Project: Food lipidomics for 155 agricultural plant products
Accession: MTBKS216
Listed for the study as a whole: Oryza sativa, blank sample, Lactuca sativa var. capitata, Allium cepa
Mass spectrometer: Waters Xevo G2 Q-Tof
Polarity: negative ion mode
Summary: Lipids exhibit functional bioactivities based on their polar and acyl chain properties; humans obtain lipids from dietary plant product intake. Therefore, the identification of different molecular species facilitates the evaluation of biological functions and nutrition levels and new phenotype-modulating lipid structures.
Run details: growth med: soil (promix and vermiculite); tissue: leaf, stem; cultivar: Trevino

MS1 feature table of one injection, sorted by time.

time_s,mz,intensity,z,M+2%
231,831.525,2.4e2,-,-
233,1444.004,3.7e2,-,-
233,180.842,3.6e2,-,-
237,759.506,6.6e2,-,-
239,788.551,7.1e2,-,-
239,1494.046,6.9e2,-,-
239,839.539,6.5e2,-,-
239,279.235,5.3e2,-,-
239,1469.049,4.6e2,-,-
241,1465.049,4.0e2,1,-
241,1488.028,3.9e2,-,-
245,673.481,2.9e2,-,-
246,776.538,6.4e2,-,-
246,794.546,3.1e2,-,-
248,774.542,3.3e2,-,-
248,1440.014,2.6e2,-,-
249,727.517,5.8e2,-,-
250,1470.064,3.7e2,-,-
250,397.370,3.6e2,-,-
252,841.563,5.4e2,-,-
253,1432.033,7.4e2,-,-
253,941.612,5.4e2,-,-
253,837.582,3.9e2,-,-
254,1526.123,2.8e2,-,-
254,1582.131,2.4e2,-,-
255,1498.080,7.0e2,-,-
255,106.041,2.3e2,-,-
257,697.477,2.4e2,-,-
257,947.584,1.5e2,-,-
259,953.605,6.3e2,-,-
259,955.608,5.8e2,-,-
259,880.539,5.4e2,-,-
259,1586.142,5.2e2,1,-
259,983.499,4.4e2,1,-
259,1524.095,4.2e2,-,-
259,1471.096,2.3e2,-,-
260,685.476,6.7e2,1,-
260,917.629,5.8e2,-,-
260,811.555,3.5e2,-,-
260,983.521,3.3e2,1,-
260,918.568,2.2e2,-,-
260,696.478,2.1e2,-,-
260,1483.094,2.1e2,-,-
261,671.472,6.6e2,-,-
261,187.944,1.5e2,-,-
262,768.563,5.7e2,-,-
262,818.557,5.2e2,-,-
262,769.554,4.1e2,1,-
262,1469.067,3.3e2,-,-
263,832.619,4.7e2,1,-
263,690.515,2.4e2,-,-
263,786.615,1.8e2,-,-
264,695.475,4.7e2,-,-
264,783.537,3.2e2,-,-
264,693.456,3.0e2,-,-
266,142.888,4.2e2,-,-
266,1009.525,2.2e2,-,-
268,197.808,3.4e2,-,-
268,807.581,3.3e2,-,-
268,195.809,3.0e2,-,-
268,1027.543,2.8e2,-,-
269,1017.528,4.2e2,-,-
269,950.505,3.0e2,-,-
269,1032.552,2.4e2,-,-
271,180.841,7.3e2,-,-
271,1058.582,6.8e2,-,-
271,1001.541,6.4e2,-,-
271,1059.567,2.7e2,-,-
271,779.572,2.2e2,-,-
271,818.587,2.0e2,-,-
272,1010.529,2.6e2,-,-
273,827.580,5.5e2,-,-
273,794.550,5.1e2,1,-
273,816.569,4.0e2,-,-
274,815.542,6.7e2,-,-
274,739.528,4.8e2,-,-
274,697.478,3.8e2,-,-
275,123.058,2.0e2,-,-
276,882.552,4.4e2,-,-
276,100.935,4.0e2,-,-
276,995.546,3.7e2,-,-
276,800.538,3.4e2,-,-
276,142.883,2.1e2,-,-
276,687.506,2.0e2,-,-
277,846.618,4.2e2,-,-
277,813.552,3.2e2,-,-
277,1529.137,2.8e2,-,-
277,691.476,1.7e2,-,-
277,800.553,5.6e2,-,-
277,852.594,3.9e2,-,-
277,844.610,3.1e2,-,-
277,944.583,1.9e2,-,-
278,715.533,5.7e2,-,-
278,815.560,3.7e2,-,-
278,106.040,1.6e2,-,-
278,833.536,3.0e2,-,-
278,851.587,2.4e2,-,-
279,821.570,7.4e2,-,-
279,820.564,6.0e2,-,-
279,812.531,2.3e2,-,-
